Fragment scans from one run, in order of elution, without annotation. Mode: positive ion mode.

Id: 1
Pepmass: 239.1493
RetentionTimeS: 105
mass: [89.061,109.103,133.086,163.068,217.977,239.151]
intensity: [18,14,34,12,10,100]

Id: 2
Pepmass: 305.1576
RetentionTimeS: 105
mass: [105.069,165.165,203.175,259.168,259.246,287.176,287.201,305.160]
intensity: [11,7,15,8,7,6,4,100]

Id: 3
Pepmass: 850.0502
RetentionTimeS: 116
mass: [238.953,245.943,299.928,319.936,655.979,675.974,677.001,807.999,808.999,850.053]
intensity: [5,6,5,7,5,7,6,100,17,41]

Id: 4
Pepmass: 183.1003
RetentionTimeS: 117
mass: [97.963,124.036,128.941,135.081,159.969,160.961,165.088,165.161,177.976,183.103]
intensity: [11,13,18,16,61,15,12,16,12,100]

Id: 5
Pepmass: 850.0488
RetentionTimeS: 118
mass: [337.952,431.949,451.952,543.959,563.974,675.977,693.997,807.999,808.995,850.051]
intensity: [7,10,7,9,6,12,6,100,23,37]

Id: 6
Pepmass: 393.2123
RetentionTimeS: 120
mass: [118.076,149.021,166.062,174.075,249.149,270.178,291.084,293.172,353.088,393.210]
intensity: [7,13,8,9,8,9,9,10,7,100]

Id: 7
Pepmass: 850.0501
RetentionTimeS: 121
mass: [227.934,245.942,411.942,471.953,543.959,563.983,675.990,808.000,809.000,850.045]
intensity: [4,7,10,4,8,4,11,100,11,38]

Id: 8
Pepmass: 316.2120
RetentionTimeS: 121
mass: [149.061,150.070,176.086,179.068,216.128,219.134,242.144,263.152,277.068,279.134]
intensity: [79,69,63,49,57,62,51,100,58,76]

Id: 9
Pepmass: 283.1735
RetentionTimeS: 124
mass: [89.061,110.104,133.085,162.139,177.108,199.091,200.180,239.149,243.229,267.148]
intensity: [34,21,100,20,36,30,25,36,27,22]

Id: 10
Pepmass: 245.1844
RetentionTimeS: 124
mass: [86.094,111.039,180.103,205.080,220.960,229.101,245.182]
intensity: [39,14,13,10,22,17,100]

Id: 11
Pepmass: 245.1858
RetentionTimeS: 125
mass: [86.093,153.091,227.178,245.182]
intensity: [21,11,23,100]

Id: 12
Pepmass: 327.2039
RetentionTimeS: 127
mass: [89.058,133.083,177.114,180.105,244.876,267.116,281.168,285.284,303.299,307.219]
intensity: [46,100,43,39,44,44,54,41,45,39]

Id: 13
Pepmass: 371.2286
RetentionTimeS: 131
mass: [89.056,133.086,221.139,223.125,265.169,309.336,327.150,329.199,329.245,369.244]
intensity: [63,100,69,49,75,54,53,49,58,83]

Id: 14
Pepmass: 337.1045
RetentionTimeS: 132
mass: [165.031,223.092,227.092,246.118,264.204,291.165,303.123,311.195,335.166,337.108]
intensity: [7,9,11,8,4,3,9,10,29,100]

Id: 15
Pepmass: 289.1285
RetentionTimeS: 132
mass: [132.101,175.108,198.196,223.193,232.078,235.134,242.046,271.234,273.202,289.126]
intensity: [14,5,12,3,9,16,5,8,14,100]

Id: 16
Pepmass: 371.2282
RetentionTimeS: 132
mass: [89.061,133.090,177.113,221.136,239.146,283.178,305.110,327.205,369.111,371.232]
intensity: [13,15,45,15,11,17,10,11,10,100]

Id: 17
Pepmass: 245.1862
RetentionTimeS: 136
mass: [86.094,124.082,199.054,228.184,229.124,245.182]
intensity: [8,10,3,9,13,100]

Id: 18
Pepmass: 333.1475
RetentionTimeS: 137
mass: [133.085,149.048,158.004,161.097,173.172,188.079,189.113,215.139,311.188,313.158]
intensity: [83,91,100,80,81,74,68,61,81,61]

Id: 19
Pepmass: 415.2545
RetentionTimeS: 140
mass: [131.073,133.084,177.110,201.127,221.136,255.048,303.036,327.197,353.215,415.248]
intensity: [11,16,18,10,15,8,12,18,10,100]

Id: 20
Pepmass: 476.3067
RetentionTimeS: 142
mass: [133.092,134.091,141.098,295.091,313.209,329.188,415.254,459.272,460.272,474.323]
intensity: [14,14,10,10,13,10,18,100,23,15]

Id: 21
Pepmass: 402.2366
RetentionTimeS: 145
mass: [87.043,103.041,133.084,213.158,355.280,367.194,371.671,385.205,386.212,402.231]
intensity: [8,52,27,9,10,11,11,100,22,54]

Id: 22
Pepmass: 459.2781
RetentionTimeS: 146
mass: [87.047,89.064,133.085,158.113,221.136,245.110,249.110,273.111,419.162,459.284]
intensity: [12,10,39,11,24,10,10,9,10,100]

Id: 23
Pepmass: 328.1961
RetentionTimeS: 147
mass: [163.038,169.133,177.125,187.116,217.158,275.155,283.177,285.282,309.076,311.166]
intensity: [20,21,24,29,24,28,62,24,21,100]

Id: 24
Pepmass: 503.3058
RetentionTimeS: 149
mass: [133.088,177.118,204.095,207.062,221.139,327.199,371.220,441.359,485.157,503.312]
intensity: [100,42,18,21,34,35,28,17,21,84]

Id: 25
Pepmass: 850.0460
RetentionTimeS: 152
mass: [217.945,228.911,319.935,563.973,635.940,675.980,808.003,809.013,809.058,850.041]
intensity: [5,6,5,13,6,13,100,17,6,44]

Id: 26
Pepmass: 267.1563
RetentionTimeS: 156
mass: [86.093,111.077,160.093,173.104,181.952,221.221,231.144,249.107,250.115,267.154]
intensity: [5,4,7,6,6,5,5,29,14,100]

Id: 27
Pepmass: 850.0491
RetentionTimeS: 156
mass: [227.928,245.938,249.120,299.925,391.924,658.327,676.009,808.000,809.003,850.041]
intensity: [6,6,7,11,7,6,12,100,19,18]

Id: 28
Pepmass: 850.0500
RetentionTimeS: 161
mass: [317.945,339.947,471.957,563.968,605.222,655.968,675.977,808.005,809.009,850.050]
intensity: [8,7,7,9,12,8,19,100,21,55]

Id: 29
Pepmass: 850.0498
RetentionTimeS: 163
mass: [155.003,179.017,236.959,291.101,299.918,359.945,563.967,675.993,808.003,808.992]
intensity: [9,7,7,7,7,8,14,19,100,10]

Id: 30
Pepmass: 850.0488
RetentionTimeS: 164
mass: [227.934,247.009,299.923,543.954,563.963,655.957,675.971,808.000,809.004,850.052]
intensity: [5,5,5,6,7,6,14,100,14,43]

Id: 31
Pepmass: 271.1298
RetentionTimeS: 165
mass: [95.086,152.058,189.051,195.104,219.105,227.163,233.073,234.077,235.136,271.129]
intensity: [13,17,18,13,16,13,31,20,15,100]

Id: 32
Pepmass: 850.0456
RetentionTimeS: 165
mass: [195.002,245.928,299.919,346.117,563.958,583.970,675.981,807.998,809.009,850.037]
intensity: [6,12,7,8,10,7,21,100,28,60]

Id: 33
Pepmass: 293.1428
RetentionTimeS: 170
mass: [89.058,109.065,124.026,133.088,152.059,251.080,275.148,277.090,287.104,293.142]
intensity: [11,12,13,17,12,22,13,12,12,100]

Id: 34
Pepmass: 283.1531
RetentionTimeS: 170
mass: [99.042,101.060,120.074,123.114,133.089,135.094,137.134,253.099,265.251,283.151]
intensity: [32,29,31,33,31,35,43,32,47,100]

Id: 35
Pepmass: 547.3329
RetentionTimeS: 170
mass: [89.058,133.086,175.096,177.114,221.139,265.167,283.176,327.210,397.246,547.337]
intensity: [8,43,4,32,14,6,5,7,5,100]

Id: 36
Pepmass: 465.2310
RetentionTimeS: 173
mass: [124.042,175.095,201.121,212.077,281.182,341.137,361.055,445.213,463.251,465.237]
intensity: [16,18,18,16,14,17,16,24,32,100]

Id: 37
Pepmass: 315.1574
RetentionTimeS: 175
mass: [132.995,149.060,189.048,192.959,213.009,227.104,231.019,236.206,293.133,315.155]
intensity: [23,28,27,29,50,25,42,26,24,100]

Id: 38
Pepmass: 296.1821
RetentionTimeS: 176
mass: [89.059,133.086,139.040,176.988,177.113,194.996,213.008,232.025,283.180,296.182]
intensity: [50,100,14,17,34,19,29,10,10,18]

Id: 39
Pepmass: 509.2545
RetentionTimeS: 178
mass: [181.049,231.086,251.127,267.159,295.162,309.185,379.153,437.250,483.268,509.257]
intensity: [12,8,11,77,10,9,8,8,8,100]

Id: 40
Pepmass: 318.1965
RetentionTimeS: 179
mass: [89.059,90.060,127.077,133.085,155.101,164.105,177.110,193.131,199.120,265.163]
intensity: [100,11,10,90,9,10,55,11,9,10]

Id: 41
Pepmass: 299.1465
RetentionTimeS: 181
mass: [83.049,99.047,129.052,135.082,147.068,165.077,247.218,257.249,265.141,275.246]
intensity: [26,23,47,35,40,100,24,34,27,25]

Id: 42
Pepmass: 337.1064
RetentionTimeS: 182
mass: [89.062,115.080,131.087,166.088,175.094,201.123,254.123,291.230,293.191,337.108]
intensity: [24,19,15,14,18,18,15,12,18,100]

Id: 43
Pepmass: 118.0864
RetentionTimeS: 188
mass: [118.049,118.088]
intensity: [15,100]

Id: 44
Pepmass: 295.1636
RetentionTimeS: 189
mass: [82.948,121.039,121.101,139.055,197.119,229.162,237.099,248.066,279.125,295.168]
intensity: [16,15,12,18,10,10,11,10,10,100]

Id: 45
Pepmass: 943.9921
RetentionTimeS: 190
mass: [229.152,242.173,245.156,313.224,372.213,406.039,493.251,508.144,679.195,943.995]
intensity: [9,13,11,10,9,12,9,9,11,100]

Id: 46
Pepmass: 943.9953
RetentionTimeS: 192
mass: [123.051,193.121,201.143,206.157,259.157,309.194,345.135,463.934,941.041,943.994]
intensity: [16,14,15,14,12,19,13,11,12,100]

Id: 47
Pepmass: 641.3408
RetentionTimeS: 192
mass: [136.119,185.094,207.119,235.119,279.166,309.211,319.125,323.119,611.312,641.346]
intensity: [17,19,25,19,18,17,20,20,19,100]

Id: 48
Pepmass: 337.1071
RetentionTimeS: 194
mass: [110.072,127.066,127.111,155.107,167.108,296.197,305.004,309.841,335.143,335.182]
intensity: [50,75,54,40,27,47,34,35,27,100]

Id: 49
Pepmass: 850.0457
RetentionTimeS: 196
mass: [299.932,361.209,564.964,655.979,675.986,808.002,808.999,809.993,847.453,850.050]
intensity: [9,8,9,8,21,100,25,9,25,73]

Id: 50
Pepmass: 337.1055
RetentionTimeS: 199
mass: [104.074,175.113,187.136,233.180,258.189,274.078,311.192,335.185,335.214,337.103]
intensity: [12,14,24,9,10,11,11,19,12,100]

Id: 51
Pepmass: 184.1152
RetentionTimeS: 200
mass: [81.073,97.969,101.048,131.976,159.969,161.099,162.095,166.130,170.059,184.115]
intensity: [28,41,17,32,30,55,16,16,25,100]

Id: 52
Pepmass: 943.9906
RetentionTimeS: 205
mass: [185.097,196.108,233.143,254.149,283.150,349.029,452.266,493.763,657.186,943.996]
intensity: [11,11,11,11,14,13,13,14,12,100]

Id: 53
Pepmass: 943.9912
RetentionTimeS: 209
mass: [177.096,193.121,265.155,293.170,315.202,449.286,596.355,703.366,775.131,943.997]
intensity: [18,14,14,17,16,14,14,13,14,100]

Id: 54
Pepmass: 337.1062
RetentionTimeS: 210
mass: [133.105,175.075,194.083,215.130,218.163,270.144,301.113,321.181,335.190,337.103]
intensity: [14,18,10,10,14,16,10,10,17,100]

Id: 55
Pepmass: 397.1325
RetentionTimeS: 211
mass: [89.061,133.085,299.167,300.169,327.160,379.117,395.178,395.209,395.235,397.134]
intensity: [36,25,100,31,22,28,60,66,83,51]

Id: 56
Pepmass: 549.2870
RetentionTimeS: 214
mass: [111.076,147.081,153.057,183.051,229.138,235.116,250.909,309.189,361.203,549.292]
intensity: [13,10,13,10,14,13,10,11,11,100]

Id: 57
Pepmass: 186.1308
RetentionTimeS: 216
mass: [95.085,127.098,145.101,146.106,163.116,169.084,170.058,181.951,186.133]
intensity: [16,24,17,16,36,13,17,19,100]

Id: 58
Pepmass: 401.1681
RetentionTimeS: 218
mass: [137.133,162.063,164.068,207.067,214.147,263.097,277.136,303.087,367.176,367.225]
intensity: [68,64,85,100,92,66,78,64,84,92]

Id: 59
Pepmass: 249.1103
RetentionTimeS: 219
mass: [140.798]
intensity: [100]

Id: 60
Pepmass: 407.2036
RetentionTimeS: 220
mass: [215.131,221.089,233.159,251.125,257.130,291.164,303.185,311.176,327.119,407.200]
intensity: [15,17,13,43,14,17,17,13,13,100]

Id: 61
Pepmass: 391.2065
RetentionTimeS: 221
mass: [150.024,183.071,199.171,246.171,273.094,344.195,367.154,389.158,389.251,391.203]
intensity: [23,23,25,22,26,21,29,34,50,100]

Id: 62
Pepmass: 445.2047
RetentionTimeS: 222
mass: [122.080,176.100,211.110,231.079,283.167,339.089,371.233,426.232,443.228,445.201]
intensity: [10,10,11,14,13,10,13,12,10,100]

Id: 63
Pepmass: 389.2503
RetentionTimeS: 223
mass: [97.065,125.101,130.089,131.065,149.019,184.153,263.132,303.181,329.243,389.245]
intensity: [15,15,16,14,12,13,15,15,12,100]

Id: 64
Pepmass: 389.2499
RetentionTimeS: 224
mass: [171.115,178.054,179.081,189.046,229.089,269.141,307.095,387.177,387.230,389.250]
intensity: [18,16,17,15,15,15,16,17,21,100]

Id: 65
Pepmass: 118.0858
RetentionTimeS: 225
mass: [91.047,118.087]
intensity: [12,100]

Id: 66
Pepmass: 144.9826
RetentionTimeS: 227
mass: [121.954,122.017,122.959,131.961,133.948,136.080,144.980]
intensity: [12,12,11,13,12,7,100]

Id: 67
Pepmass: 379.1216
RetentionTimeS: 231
mass: [101.058,183.138,203.126,323.085,323.240,335.158,343.226,363.220,377.206,379.122]
intensity: [18,13,17,15,11,13,14,11,11,100]

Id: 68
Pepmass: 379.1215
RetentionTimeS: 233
mass: [147.108,210.187,231.152,276.175,321.160,335.227,359.273,360.215,361.203,379.122]
intensity: [16,14,13,16,12,14,15,12,18,100]

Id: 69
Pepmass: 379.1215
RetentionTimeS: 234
mass: [95.087,135.038,267.218,271.189,279.192,333.169,341.170,343.259,377.261,379.122]
intensity: [13,17,14,13,17,14,20,16,14,100]

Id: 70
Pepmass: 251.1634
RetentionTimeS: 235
mass: [99.049,139.061,163.039,191.160,195.059,209.217,233.136,251.161]
intensity: [40,5,28,23,19,22,15,100]

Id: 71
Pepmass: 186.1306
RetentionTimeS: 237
mass: [99.062,123.116,124.077,145.102,163.114,164.124,169.080,181.012,181.121,186.128]
intensity: [14,14,12,9,100,9,12,14,30,63]

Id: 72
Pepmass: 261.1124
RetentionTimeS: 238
mass: [163.105,207.138,238.956]
intensity: [85,85,100]

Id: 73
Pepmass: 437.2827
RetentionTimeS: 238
mass: [127.075,186.125,199.130,270.088,353.174,379.111,419.244,420.269,435.269,437.288]
intensity: [14,14,20,14,14,15,14,16,36,100]

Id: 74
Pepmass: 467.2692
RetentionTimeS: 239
mass: [89.061,109.061,141.088,205.066,212.146,221.133,229.139,251.122,465.207,467.262]
intensity: [40,24,27,22,23,22,32,47,29,100]

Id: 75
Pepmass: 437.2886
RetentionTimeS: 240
mass: [161.092,167.019,195.103,281.082,337.245,417.259,435.192,435.232,435.275,437.284]
intensity: [24,24,23,22,24,24,43,22,62,100]

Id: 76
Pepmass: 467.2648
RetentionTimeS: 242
mass: [251.124,261.148,269.153,302.688,309.186,321.169,439.287,465.239,465.285,467.270]
intensity: [19,20,16,16,18,21,23,22,17,100]

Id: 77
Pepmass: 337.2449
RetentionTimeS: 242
mass: [163.113,169.080,176.157,234.188,235.187,275.203,279.239,331.206,335.145,337.249]
intensity: [10,11,11,17,9,12,20,9,9,100]

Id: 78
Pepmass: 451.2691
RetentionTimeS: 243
mass: [133.079,189.172,241.166,299.179,309.172,335.190,336.193,433.261,449.296,451.269]
intensity: [16,14,16,14,15,19,18,17,18,100]

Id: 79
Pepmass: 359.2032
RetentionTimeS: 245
mass: [110.106,125.099,153.055,165.092,165.131,199.139,202.111,203.143,211.132,357.177]
intensity: [82,51,55,100,57,60,54,44,40,48]

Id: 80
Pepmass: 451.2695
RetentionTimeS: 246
mass: [137.064,149.057,165.099,182.079,227.130,309.167,413.207,433.238,449.244,451.267]
intensity: [30,27,25,23,23,40,24,26,96,100]

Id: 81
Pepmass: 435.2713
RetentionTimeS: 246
mass: [165.058,173.088,204.110,209.116,233.116,261.098,371.205,420.199,431.124,435.271]
intensity: [21,18,12,23,13,18,12,13,21,100]

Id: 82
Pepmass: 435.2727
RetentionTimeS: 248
mass: [104.073,111.045,173.040,173.122,276.062,288.206,293.214,433.215,433.256,435.272]
intensity: [19,14,15,19,15,17,19,30,13,100]

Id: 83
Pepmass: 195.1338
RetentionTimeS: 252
mass: [85.099,135.117,161.130,171.044,195.136]
intensity: [64,59,48,40,100]

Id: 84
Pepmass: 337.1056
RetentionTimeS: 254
mass: [95.085,107.086,131.086,179.139,229.159,253.138,292.123,319.185,335.250,337.107]
intensity: [26,29,18,23,21,20,21,18,29,100]

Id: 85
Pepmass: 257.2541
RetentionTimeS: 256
mass: [153.122,161.094,212.200,215.207,219.206,229.122,238.225,257.257]
intensity: [2,9,24,5,8,4,6,100]

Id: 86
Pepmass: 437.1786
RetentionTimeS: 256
mass: [133.092,143.102,228.136,235.135,246.141,295.152,377.167,396.239,435.277,437.182]
intensity: [7,8,9,13,7,7,8,5,10,100]

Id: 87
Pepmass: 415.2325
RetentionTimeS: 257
mass: [129.055,189.110,192.072,199.129,227.126,245.135,339.188,351.147,369.162,413.187]
intensity: [57,71,63,63,86,64,82,100,74,79]

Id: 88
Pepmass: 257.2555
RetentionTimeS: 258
mass: [95.081,113.098,202.097,212.200,213.201,233.070,239.152,241.142,257.258]
intensity: [10,10,3,22,10,10,8,9,100]

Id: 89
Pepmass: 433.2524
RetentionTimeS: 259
mass: [179.139,221.071,228.138,245.148,253.146,285.176,297.173,354.220,385.153,415.234]
intensity: [18,18,26,28,18,32,17,22,33,100]

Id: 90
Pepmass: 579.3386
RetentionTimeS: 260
mass: [87.048,89.060,133.090,177.114,283.173,364.219,576.368,577.279,577.331,579.332]
intensity: [4,17,12,5,5,6,7,5,7,100]

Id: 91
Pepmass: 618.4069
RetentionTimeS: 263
mass: [89.062,133.085,143.104,144.076,177.113,178.116,221.140,248.924,481.274,618.410]
intensity: [43,38,64,26,49,31,29,26,25,100]

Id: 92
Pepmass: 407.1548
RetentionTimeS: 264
mass: [143.083,171.102,181.118,189.120,219.100,325.242,341.208,385.183,387.237,407.154]
intensity: [9,9,11,15,11,8,9,9,11,100]

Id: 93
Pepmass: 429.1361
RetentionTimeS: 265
mass: [125.100,165.057,171.118,187.143,221.114,239.097,326.993,334.144,385.175,429.137]
intensity: [30,18,19,20,18,17,22,22,25,100]

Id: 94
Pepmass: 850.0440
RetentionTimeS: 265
mass: [247.929,319.933,359.945,543.968,655.977,675.976,807.277,808.010,809.011,850.045]
intensity: [5,3,6,5,5,10,4,100,14,62]

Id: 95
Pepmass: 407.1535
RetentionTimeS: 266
mass: [83.051,109.098,139.076,154.017,160.089,167.076,252.130,329.220,337.133,407.157]
intensity: [29,26,30,24,23,30,22,23,23,100]

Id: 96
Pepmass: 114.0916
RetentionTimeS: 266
mass: [113.966,114.090]
intensity: [19,100]

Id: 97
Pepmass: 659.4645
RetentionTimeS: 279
mass: [240.228,262.216,264.219,304.109,307.267,321.287,343.300,365.278,366.281,367.279]
intensity: [8,20,5,7,12,7,6,100,50,7]

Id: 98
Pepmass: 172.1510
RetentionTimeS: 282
mass: [128.105,154.122,156.140,157.144]
intensity: [100,16,40,35]

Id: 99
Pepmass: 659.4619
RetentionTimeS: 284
mass: [159.104,185.181,231.137,240.229,256.128,262.207,307.276,365.275,366.285,482.674]
intensity: [8,7,7,18,7,12,12,100,53,8]

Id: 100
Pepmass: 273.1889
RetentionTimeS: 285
mass: [109.100,119.081,193.186,200.167,236.205,239.184,260.054,273.188]
intensity: [6,11,5,11,8,13,8,100]

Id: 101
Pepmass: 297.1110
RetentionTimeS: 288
mass: [125.094,160.950,177.136,199.144,237.225,257.246,277.205,278.243,295.221,297.108]
intensity: [21,16,19,21,19,52,24,24,27,100]

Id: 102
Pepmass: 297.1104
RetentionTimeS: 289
mass: [141.094,175.096,178.170,181.101,195.168,237.225,241.190,251.194,279.182,297.110]
intensity: [24,19,29,23,21,18,21,17,17,100]

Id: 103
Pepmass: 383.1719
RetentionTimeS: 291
mass: [111.079,139.146,141.166,143.030,165.089,195.093,225.006,226.013,243.019,363.238]
intensity: [10,11,10,13,10,10,100,33,39,10]

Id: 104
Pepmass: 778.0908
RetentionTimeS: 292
mass: [129.103,149.017,213.109,427.138,501.221,693.995,694.991,719.425,736.035,778.086]
intensity: [23,19,24,19,20,100,21,20,41,43]

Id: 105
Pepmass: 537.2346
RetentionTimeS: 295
mass: [189.133,239.198,240.205,357.262,358.268,411.278,439.265,440.268,457.280,537.234]
intensity: [5,32,6,57,8,5,95,12,9,100]

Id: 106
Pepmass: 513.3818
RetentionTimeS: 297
mass: [85.100,155.182,171.138,217.214,227.136,239.195,395.255,453.299,497.331,498.336]
intensity: [4,6,100,6,4,6,3,4,11,9]

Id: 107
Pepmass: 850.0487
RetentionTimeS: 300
mass: [228.910,299.165,300.172,451.952,543.966,675.982,808.002,809.006,810.008,850.047]
intensity: [4,61,6,4,9,18,100,22,4,34]

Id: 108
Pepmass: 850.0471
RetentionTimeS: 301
mass: [175.989,236.962,299.166,300.169,319.933,359.949,675.985,808.003,809.008,850.050]
intensity: [3,3,73,17,4,4,14,100,17,32]

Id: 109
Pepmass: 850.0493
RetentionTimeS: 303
mass: [299.167,300.170,319.936,451.952,655.967,675.988,696.000,808.006,809.005,850.057]
intensity: [85,16,7,4,4,15,4,100,17,42]

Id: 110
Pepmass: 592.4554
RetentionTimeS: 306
mass: [250.251,280.263,281.273,293.217,298.272,299.275,316.286,317.289,318.288,351.151]
intensity: [5,37,6,6,26,4,100,18,5,6]

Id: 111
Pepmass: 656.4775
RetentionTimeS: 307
mass: [260.244,278.247,280.264,281.267,283.225,298.277,316.284,317.284,363.180,575.354]
intensity: [4,5,29,4,11,15,100,11,12,7]

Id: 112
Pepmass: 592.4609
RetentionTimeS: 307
mass: [250.246,278.248,280.263,281.264,299.275,316.281,317.287,318.286,333.173,352.151]
intensity: [14,24,68,15,24,100,48,13,14,15]

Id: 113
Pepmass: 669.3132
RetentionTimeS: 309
mass: [305.150,327.243,328.242,489.331,490.335,571.334,572.346,589.335,590.348,591.335]
intensity: [13,28,19,76,38,100,17,28,33,21]

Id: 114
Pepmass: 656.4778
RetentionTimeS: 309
mass: [128.071,227.122,280.265,283.223,298.270,315.121,316.283,317.294,575.367,576.369]
intensity: [15,18,29,58,39,15,100,17,26,26]

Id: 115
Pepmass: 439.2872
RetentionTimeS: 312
mass: [91.055,99.114,107.084,133.086,135.080,338.306,351.150,352.149,374.168,437.195]
intensity: [22,8,10,10,100,10,29,11,9,56]

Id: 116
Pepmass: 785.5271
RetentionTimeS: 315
mass: [268.262,269.266,371.326,372.326]
intensity: [100,18,77,16]

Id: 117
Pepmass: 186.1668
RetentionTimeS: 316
mass: [128.106,142.123,154.126,156.135,161.131,168.140,170.157,180.175,181.953,186.170]
intensity: [67,49,41,26,19,17,15,16,15,100]

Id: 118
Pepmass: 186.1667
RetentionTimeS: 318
mass: [114.091,128.106,142.122,156.134,163.120,168.136,170.057,170.151,171.106,186.168]
intensity: [47,70,82,30,24,40,32,36,27,100]

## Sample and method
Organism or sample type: Homo sapiens
MS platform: maXis
Preparation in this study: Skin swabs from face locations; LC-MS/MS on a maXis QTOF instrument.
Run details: material: facial skin swab; treatment: Colgate facial cleanser; time: day 14, 0 hours after use
Title: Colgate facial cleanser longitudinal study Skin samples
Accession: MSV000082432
